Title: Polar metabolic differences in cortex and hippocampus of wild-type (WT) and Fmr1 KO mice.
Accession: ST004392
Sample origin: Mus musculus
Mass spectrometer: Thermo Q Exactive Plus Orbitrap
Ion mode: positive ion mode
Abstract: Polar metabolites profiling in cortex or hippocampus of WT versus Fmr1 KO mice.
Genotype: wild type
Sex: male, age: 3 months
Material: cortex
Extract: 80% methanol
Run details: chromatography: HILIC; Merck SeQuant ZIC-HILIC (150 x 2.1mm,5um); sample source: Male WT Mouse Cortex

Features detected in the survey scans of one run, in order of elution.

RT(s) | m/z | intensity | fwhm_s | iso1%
846 | 761.509 | 2.8e5 | 12 | 38
846 | 716.715 | 2.6e5 | 19 | -
846 | 884.788 | 2.6e5 | 28 | -
846 | 716.597 | 1.9e5 | 16 | -
846 | 869.938 | 1.6e5 | 19 | -
846 | 869.866 | 1.5e5 | 13 | -
846 | 810.874 | 1.5e5 | 9 | -
846 | 810.672 | 7.5e4 | 12 | -
846 | 760.321 | 6.9e4 | 10 | -
847 | 761.321 | 4.8e5 | 16 | 28
847 | 812.008 | 3.1e5 | 15 | 31
847 | 761.071 | 2.9e5 | 19 | 55
847 | 716.539 | 2.1e5 | 26 | -
847 | 812.275 | 1.6e5 | 13 | -
847 | 760.133 | 1.5e5 | 9 | -
847 | 871.295 | 8.9e4 | 9 | -
847 | 762.697 | 8.4e4 | 18 | -
847 | 883.943 | 7.6e4 | 16 | -
848 | 811.942 | 4.2e5 | 18 | -
848 | 869.792 | 1.4e5 | 25 | -
848 | 761.009 | 1.1e5 | 28 | -
848 | 676.675 | 7.5e4 | 9 | -
848 | 142.123 | 5.5e4 | 31 | -
850 | 761.196 | 4.6e5 | 18 | 22
850 | 812.074 | 2.5e5 | 20 | -
850 | 716.656 | 2.4e5 | 19 | -
850 | 812.208 | 2.2e5 | 20 | -
850 | 813.143 | 1.5e5 | 19 | -
850 | 936.622 | 5.6e4 | 15 | -
851 | 716.420 | 2.0e5 | 10 | -
851 | 988.289 | 1.2e5 | 34 | -
851 | 813.475 | 7.6e4 | 9 | -
851 | 815.080 | 6.4e4 | 12 | -
853 | 812.943 | 1.1e5 | 10 | 121
853 | 934.216 | 1.0e5 | 15 | -
853 | 96.958 | 4.5e4 | 6 | -
854 | 884.471 | 1.9e5 | 12 | -
854 | 840.799 | 9.0e4 | 15 | -
854 | 840.600 | 8.7e4 | 13 | -
854 | 177.958 | 5.0e4 | 53 | -
856 | 114.055 | 5.0e4 | 18 | -
857 | 840.448 | 1.0e5 | 32 | -
857 | 115.095 | 5.2e4 | 10 | -
857 | 148.097 | 5.0e4 | 23 | -
860 | 800.477 | 1.1e5 | 15 | -
860 | 840.649 | 8.8e4 | 13 | -
860 | 672.606 | 4.8e4 | 13 | -
860 | 314.269 | 4.2e4 | 15 | -
862 | 243.186 | 5.9e4 | 12 | -
862 | 115.070 | 5.1e4 | 45 | -
862 | 125.107 | 4.4e4 | 13 | -
863 | 215.154 | 4.6e5 | 9 | -
863 | 840.349 | 1.3e5 | 25 | -
863 | 158.083 | 1.1e5 | 26 | -
863 | 143.118 | 5.4e4 | 16 | -
863 | 112.051 | 4.9e4 | 23 | -
865 | 987.698 | 8.7e4 | 16 | -
865 | 158.165 | 4.8e4 | 22 | -
866 | 884.944 | 2.1e5 | 7 | -
867 | 140.011 | 4.0e4 | 12 | -
870 | 933.774 | 3.5e5 | 26 | -
870 | 934.219 | 8.3e4 | 19 | -
870 | 988.233 | 6.6e4 | 12 | -
870 | 127.087 | 5.9e4 | 32 | -
872 | 137.046 | 6.1e4 | 75 | -
872 | 84.012 | 4.5e4 | 29 | -
873 | 186.944 | 4.4e4 | 12 | -
875 | 885.049 | 1.0e5 | 15 | -
876 | 884.576 | 2.8e5 | 10 | -
876 | 884.472 | 1.7e5 | 9 | -
876 | 202.922 | 4.3e4 | 16 | -
878 | 884.418 | 9.1e4 | 58 | -
878 | 105.070 | 6.3e4 | 47 | -
878 | 253.216 | 3.9e4 | 7 | -
879 | 138.055 | 4.3e4 | 13 | -
881 | 932.771 | 1.2e5 | 32 | -
882 | 988.407 | 1.7e5 | 19 | -
882 | 169.134 | 4.0e4 | 18 | -
884 | 840.401 | 1.7e5 | 20 | -
884 | 884.997 | 1.1e5 | 4 | -
884 | 232.169 | 5.1e4 | 19 | -
885 | 215.154 | 5.9e5 | 10 | 13
885 | 243.185 | 7.2e4 | 13 | -
885 | 172.112 | 7.0e4 | 48 | -
885 | 176.961 | 6.2e4 | 23 | -
885 | 101.108 | 4.5e4 | 13 | -
885 | 126.091 | 4.1e4 | 15 | -
886 | 934.052 | 1.7e5 | 9 | -
886 | 840.498 | 1.6e5 | 23 | -
886 | 883.734 | 9.9e4 | 15 | -
886 | 240.142 | 5.4e4 | 67 | -
886 | 175.131 | 4.6e4 | 16 | -
886 | 99.092 | 4.2e4 | 9 | -
886 | 106.087 | 4.2e4 | 13 | -
886 | 218.211 | 3.9e4 | 26 | -
886 | 213.094 | 3.6e4 | 9 | -
888 | 932.995 | 7.8e4 | 31 | -
889 | 884.682 | 2.3e5 | 18 | -
889 | 988.995 | 1.1e5 | 25 | -
889 | 159.075 | 5.2e4 | 13 | -
889 | 112.051 | 5.1e4 | 13 | -
889 | 157.170 | 4.6e4 | 20 | -
891 | 126.055 | 4.0e4 | 29 | -
892 | 933.497 | 2.1e5 | 10 | -
892 | 934.220 | 5.1e4 | 9 | -
894 | 840.349 | 9.3e4 | 9 | -
895 | 761.195 | 9.6e4 | 13 | -
895 | 761.446 | 9.6e4 | 12 | -
897 | 800.426 | 9.1e4 | 10 | -
897 | 212.105 | 4.7e4 | 28 | -
897 | 97.065 | 3.7e4 | 10 | -
898 | 130.123 | 4.4e4 | 31 | -
900 | 932.774 | 7.3e4 | 9 | -
900 | 95.050 | 5.7e4 | 39 | -
900 | 86.006 | 4.4e4 | 45 | -
900 | 202.217 | 4.0e4 | 13 | -
900 | 163.075 | 3.9e4 | 10 | -
901 | 203.052 | 4.0e4 | 31 | -
903 | 932.827 | 1.3e5 | 6 | -
903 | 987.757 | 6.7e4 | 10 | -
903 | 100.025 | 4.9e4 | 56 | -
903 | 140.011 | 3.8e4 | 23 | -
904 | 840.546 | 7.5e4 | 10 | -
904 | 186.114 | 6.6e4 | 26 | -
904 | 118.091 | 5.4e4 | 29 | -
904 | 85.076 | 5.4e4 | 10 | -
904 | 145.133 | 5.0e4 | 10 | -
904 | 212.164 | 4.6e4 | 18 | -
904 | 120.081 | 4.6e4 | 34 | -
904 | 111.117 | 4.3e4 | 22 | -
905 | 988.465 | 2.6e5 | 7 | -
905 | 989.054 | 8.1e4 | 9 | -
905 | 75.056 | 5.2e4 | 53 | -
905 | 124.076 | 4.5e4 | 13 | -
907 | 170.118 | 4.7e4 | 31 | -
907 | 73.077 | 3.6e4 | 20 | -
907 | 271.226 | 3.5e4 | 12 | -
908 | 884.944 | 1.2e5 | 28 | -
910 | 101.108 | 5.7e4 | 16 | -
910 | 121.966 | 5.3e4 | 13 | -
910 | 212.106 | 4.8e4 | 12 | -
910 | 109.076 | 4.6e4 | 58 | -
910 | 138.055 | 4.6e4 | 16 | -
910 | 172.097 | 4.3e4 | 25 | -
910 | 160.170 | 4.2e4 | 38 | -
916 | 840.349 | 1.1e5 | 26 | -
916 | 988.995 | 9.2e4 | 12 | -
916 | 177.958 | 4.8e4 | 25 | -
916 | 163.075 | 4.8e4 | 29 | -
916 | 218.211 | 3.9e4 | 18 | -
917 | 884.892 | 1.1e5 | 22 | -
917 | 166.123 | 3.9e4 | 15 | -
919 | 933.496 | 1.6e5 | 9 | -
919 | 840.398 | 9.4e4 | 13 | -
919 | 934.164 | 6.6e4 | 12 | -
919 | 125.107 | 5.4e4 | 38 | -
919 | 111.117 | 4.8e4 | 67 | -
919 | 118.083 | 4.5e4 | 34 | -
920 | 79.022 | 4.2e4 | 38 | -
922 | 126.091 | 3.5e4 | 10 | -
923 | 156.050 | 4.0e4 | 29 | -
929 | 987.815 | 7.6e4 | 9 | -
929 | 933.495 | 7.1e4 | 12 | -
929 | 124.041 | 4.7e4 | 51 | -
930 | 203.007 | 4.0e4 | 9 | -
935 | 118.091 | 5.0e4 | 41 | -
935 | 325.143 | 4.1e4 | 19 | -
936 | 933.996 | 2.1e5 | 19 | -
938 | 166.123 | 4.0e4 | 19 | -
938 | 198.185 | 3.9e4 | 10 | -
938 | 107.086 | 3.6e4 | 26 | -
939 | 853.457 | 4.4e4 | 10 | -
939 | 140.011 | 4.2e4 | 16 | -
939 | 136.950 | 3.9e4 | 15 | -
941 | 672.576 | 5.2e4 | 18 | -
941 | 153.091 | 4.5e4 | 19 | -
942 | 934.108 | 1.2e5 | 13 | -
942 | 202.922 | 5.1e4 | 37 | -
942 | 147.113 | 4.7e4 | 22 | -
942 | 126.055 | 4.4e4 | 41 | -
942 | 181.122 | 3.9e4 | 12 | -
942 | 144.102 | 3.7e4 | 12 | -
942 | 183.101 | 3.4e4 | 9 | -
945 | 840.598 | 8.8e4 | 15 | -
945 | 884.996 | 8.0e4 | 18 | -
945 | 933.440 | 4.5e4 | 13 | -
945 | 120.081 | 3.9e4 | 16 | -
945 | 203.007 | 3.5e4 | 10 | -
946 | 106.087 | 5.1e4 | 39 | -
946 | 172.112 | 4.0e4 | 26 | -
948 | 988.526 | 2.7e5 | 16 | -
948 | 242.175 | 4.3e4 | 23 | -
948 | 164.128 | 3.5e4 | 12 | -
949 | 271.226 | 4.3e4 | 13 | -
949 | 313.175 | 4.0e4 | 34 | -
952 | 884.471 | 8.2e4 | 41 | -
952 | 932.773 | 7.1e4 | 20 | -
952 | 212.087 | 5.1e4 | 13 | -
952 | 118.083 | 4.6e4 | 28 | -
952 | 122.006 | 3.5e4 | 10 | -
